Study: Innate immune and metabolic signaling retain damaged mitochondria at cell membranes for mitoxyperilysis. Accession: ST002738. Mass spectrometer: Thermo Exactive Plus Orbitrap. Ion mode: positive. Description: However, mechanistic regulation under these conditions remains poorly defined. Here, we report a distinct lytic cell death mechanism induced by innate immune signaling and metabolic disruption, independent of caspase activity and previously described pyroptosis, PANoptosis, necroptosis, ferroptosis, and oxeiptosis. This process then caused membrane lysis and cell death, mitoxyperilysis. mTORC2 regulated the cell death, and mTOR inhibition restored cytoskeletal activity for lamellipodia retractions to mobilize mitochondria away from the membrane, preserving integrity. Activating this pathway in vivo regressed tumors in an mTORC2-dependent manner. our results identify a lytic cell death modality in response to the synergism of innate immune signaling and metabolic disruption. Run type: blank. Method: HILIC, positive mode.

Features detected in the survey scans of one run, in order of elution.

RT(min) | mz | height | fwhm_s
4.59 | 73.0759 | 2.0e5 | 28
4.59 | 128.1180 | 2.0e5 | 23
4.59 | 96.0681 | 1.8e5 | 16
4.59 | 178.1223 | 1.7e5 | 33
4.59 | 114.0660 | 1.3e5 | 16
4.63 | 384.2942 | 1.6e6 | 9
4.63 | 367.2677 | 7.4e5 | 14
4.63 | 301.2111 | 6.5e5 | 12
4.63 | 175.1117 | 6.3e5 | 26
4.63 | 332.2056 | 4.9e5 | 16
4.63 | 336.2005 | 4.9e5 | 9
4.63 | 171.1377 | 4.8e5 | 45
4.63 | 379.2263 | 4.6e5 | 16
4.63 | 308.2057 | 3.7e5 | 14
4.63 | 249.1478 | 3.6e5 | 9
4.63 | 283.1533 | 2.4e5 | 31
4.63 | 297.1687 | 2.1e5 | 14
4.63 | 153.0769 | 1.8e5 | 16
4.63 | 179.0635 | 1.1e5 | 16
4.67 | 474.2685 | 1.3e6 | 9
4.67 | 247.1534 | 1.2e6 | 12
4.67 | 483.6456 | 1.2e6 | 16
4.67 | 362.9855 | 8.9e5 | 14
4.67 | 724.9633 | 8.1e5 | 9
4.67 | 363.2364 | 7.8e5 | 9
4.67 | 296.2058 | 4.9e5 | 9
4.67 | 202.1435 | 4.8e5 | 12
4.67 | 245.1377 | 4.1e5 | 9
4.67 | 290.5898 | 4.0e5 | 9
4.67 | 150.1276 | 3.3e5 | 23
4.67 | 130.0650 | 2.9e5 | 26
4.67 | 290.7906 | 1.9e5 | 12
4.67 | 139.1228 | 1.1e5 | 23
4.71 | 292.1913 | 1.6e6 | 9
4.71 | 330.2265 | 1.5e6 | 14
4.71 | 281.1376 | 1.5e6 | 9
4.71 | 354.2839 | 1.3e6 | 9
4.71 | 68.0495 | 1.3e6 | 21
4.71 | 460.2684 | 1.3e6 | 9
4.71 | 292.4421 | 1.1e6 | 9
4.71 | 135.0803 | 9.5e5 | 14
4.71 | 393.7539 | 7.8e5 | 16
4.71 | 473.2637 | 7.4e5 | 9
4.71 | 100.0392 | 6.2e5 | 19
4.71 | 262.8385 | 5.4e5 | 16
4.71 | 437.2667 | 4.7e5 | 12
4.71 | 164.1431 | 3.6e5 | 12
4.71 | 328.2017 | 3.6e5 | 9
4.71 | 299.1955 | 2.7e5 | 12
4.71 | 655.3958 | 2.5e5 | 12
4.71 | 141.0850 | 2.5e5 | 16
4.71 | 197.1030 | 2.1e5 | 19
4.71 | 203.1118 | 1.8e5 | 14
4.71 | 91.0541 | 1.8e5 | 26
4.71 | 140.0776 | 1.7e5 | 26
4.71 | 422.2736 | 1.4e5 | 16
4.75 | 253.1638 | 1.7e6 | 9
4.75 | 882.5650 | 1.6e6 | 9
4.75 | 135.1014 | 1.5e6 | 12
4.75 | 342.8740 | 1.2e6 | 7
4.75 | 513.8084 | 1.2e6 | 7
4.75 | 128.1068 | 1.1e6 | 12
4.75 | 227.1274 | 8.9e5 | 12
4.75 | 112.0630 | 8.5e5 | 16
4.75 | 194.1385 | 7.3e5 | 9
4.75 | 199.0939 | 5.2e5 | 9
4.75 | 268.2111 | 5.2e5 | 9
4.75 | 140.0579 | 5.0e5 | 21
4.75 | 223.4872 | 3.8e5 | 14
4.75 | 321.2212 | 3.6e5 | 12
4.75 | 158.1174 | 3.3e5 | 19
4.75 | 108.0680 | 2.0e5 | 16
4.75 | 192.1380 | 1.5e5 | 12
4.75 | 100.1119 | 1.0e5 | 28
4.79 | 183.1014 | 1.5e6 | 9
4.79 | 372.2187 | 1.3e6 | 7
4.79 | 156.1018 | 1.1e6 | 7
4.79 | 183.1126 | 1.0e6 | 9
4.79 | 98.0599 | 9.5e5 | 7
4.79 | 223.1049 | 8.5e5 | 7
4.79 | 94.0650 | 5.6e5 | 14
4.79 | 428.3207 | 5.2e5 | 9
4.79 | 193.1385 | 4.3e5 | 19
4.79 | 133.0646 | 4.3e5 | 37
4.79 | 120.0807 | 4.1e5 | 9
4.79 | 743.4300 | 3.6e5 | 7
4.79 | 303.1979 | 2.8e5 | 7
4.79 | 116.1069 | 2.3e5 | 49
4.79 | 283.2009 | 2.0e5 | 16
4.79 | 86.0599 | 1.6e5 | 33
4.83 | 230.1745 | 1.3e6 | 9
4.83 | 403.9280 | 4.5e5 | 14
4.83 | 605.3889 | 3.6e5 | 19
4.87 | 229.1542 | 1.1e6 | 7
4.87 | 221.1379 | 1.1e6 | 9
4.87 | 203.1275 | 7.3e5 | 9
4.87 | 309.5355 | 6.6e5 | 14
4.87 | 227.1637 | 4.6e5 | 16
4.87 | 223.1171 | 4.4e5 | 9
4.87 | 195.1225 | 4.3e5 | 7
4.87 | 306.2056 | 4.0e5 | 12
4.87 | 313.1610 | 2.3e5 | 12
4.87 | 346.2212 | 2.2e5 | 14
4.90 | 158.1538 | 1.7e6 | 16
4.90 | 169.1459 | 1.5e6 | 9
4.90 | 460.2531 | 1.5e6 | 9
4.90 | 124.1245 | 1.3e6 | 14
4.90 | 113.0834 | 1.0e6 | 9
4.90 | 258.2057 | 9.5e5 | 9
4.90 | 370.2788 | 8.7e5 | 12
4.90 | 181.1333 | 8.1e5 | 12
4.90 | 463.7999 | 7.5e5 | 14
4.90 | 216.1227 | 7.0e5 | 12
4.90 | 220.1458 | 6.5e5 | 7
4.90 | 189.1118 | 5.8e5 | 12
4.90 | 353.2522 | 5.4e5 | 12
4.90 | 170.1537 | 2.6e5 | 16
4.90 | 399.9249 | 2.3e5 | 14
4.90 | 288.1799 | 1.4e5 | 9
4.98 | 456.7924 | 1.6e6 | 9
4.98 | 322.2108 | 1.4e6 | 12
4.98 | 108.0806 | 1.1e6 | 12
4.98 | 304.8637 | 9.2e5 | 12
4.98 | 183.1491 | 9.0e5 | 9
4.98 | 203.1388 | 6.6e5 | 14
4.98 | 267.7839 | 5.6e5 | 12
4.98 | 267.9845 | 4.7e5 | 9
4.98 | 643.4145 | 4.7e5 | 7
4.98 | 366.2474 | 4.2e5 | 25
4.98 | 373.2213 | 3.9e5 | 14
4.98 | 268.1748 | 3.4e5 | 14
4.98 | 138.1276 | 2.4e5 | 9
4.98 | 110.1044 | 1.6e5 | 9
5.02 | 289.1638 | 1.7e6 | 9
5.02 | 352.2318 | 1.1e6 | 12
5.02 | 278.1590 | 1.1e6 | 9
5.02 | 215.1750 | 1.0e6 | 9
5.02 | 271.1533 | 7.3e5 | 18
5.02 | 233.1379 | 5.9e5 | 9
5.02 | 292.1745 | 5.0e5 | 12
5.02 | 329.1558 | 4.7e5 | 9
5.02 | 312.2887 | 4.0e5 | 37
5.02 | 306.1902 | 3.6e5 | 7
5.02 | 109.0643 | 3.2e5 | 12
5.06 | 315.2027 | 1.5e6 | 9
5.06 | 263.6834 | 1.3e6 | 16
5.06 | 460.2528 | 9.8e5 | 9
5.06 | 69.0699 | 8.3e5 | 20
5.06 | 399.2558 | 7.9e5 | 9
5.06 | 338.2161 | 7.7e5 | 11
5.06 | 340.2681 | 7.1e5 | 9
5.06 | 598.3806 | 7.0e5 | 9
5.06 | 388.2681 | 6.8e5 | 20
5.06 | 299.6939 | 3.3e5 | 14
5.06 | 228.1953 | 2.5e5 | 28
5.06 | 326.2679 | 1.7e5 | 14
5.10 | 112.0504 | 1.7e6 | 16
5.10 | 282.2266 | 1.6e6 | 11
5.10 | 97.0759 | 1.4e6 | 18
5.10 | 122.0712 | 1.3e6 | 16
5.10 | 137.0946 | 1.3e6 | 18
5.10 | 112.0629 | 1.3e6 | 9
5.10 | 230.1745 | 1.2e6 | 18
5.10 | 269.2466 | 1.1e6 | 18
5.10 | 76.0392 | 1.0e6 | 16
5.10 | 156.0765 | 9.0e5 | 16
5.10 | 137.0820 | 8.8e5 | 11
5.10 | 110.0711 | 8.7e5 | 16
5.10 | 120.0555 | 8.7e5 | 9
5.10 | 95.0602 | 8.4e5 | 9
5.10 | 126.0660 | 8.0e5 | 9
5.10 | 149.0945 | 8.0e5 | 9
5.10 | 115.0501 | 7.9e5 | 20
5.10 | 138.0660 | 7.7e5 | 16
5.10 | 102.0911 | 5.4e5 | 16
5.10 | 95.0238 | 5.1e5 | 14
5.10 | 154.0972 | 5.1e5 | 16
5.10 | 72.0443 | 4.7e5 | 16
5.10 | 84.0443 | 2.9e5 | 32
5.14 | 136.0868 | 1.6e6 | 16
5.14 | 257.1844 | 1.1e6 | 14
5.14 | 113.0708 | 8.4e5 | 16
5.14 | 124.0504 | 8.1e5 | 9
5.14 | 145.1221 | 7.3e5 | 42
5.14 | 290.1588 | 6.4e5 | 9
5.14 | 80.0494 | 5.6e5 | 14
5.14 | 125.0707 | 5.5e5 | 20
5.14 | 284.1845 | 4.7e5 | 7
5.14 | 295.2620 | 4.1e5 | 16
5.17 | 135.1166 | 1.6e6 | 9
5.17 | 185.1282 | 1.6e6 | 11
5.17 | 127.0752 | 1.6e6 | 9
5.17 | 157.1221 | 1.4e6 | 9
5.17 | 173.1170 | 1.4e6 | 9
5.17 | 251.1635 | 1.4e6 | 9
5.17 | 113.0960 | 1.4e6 | 9
5.17 | 169.1221 | 1.3e6 | 9
5.17 | 213.1481 | 1.3e6 | 9
5.17 | 227.1273 | 1.3e6 | 9
5.17 | 253.1791 | 1.2e6 | 9
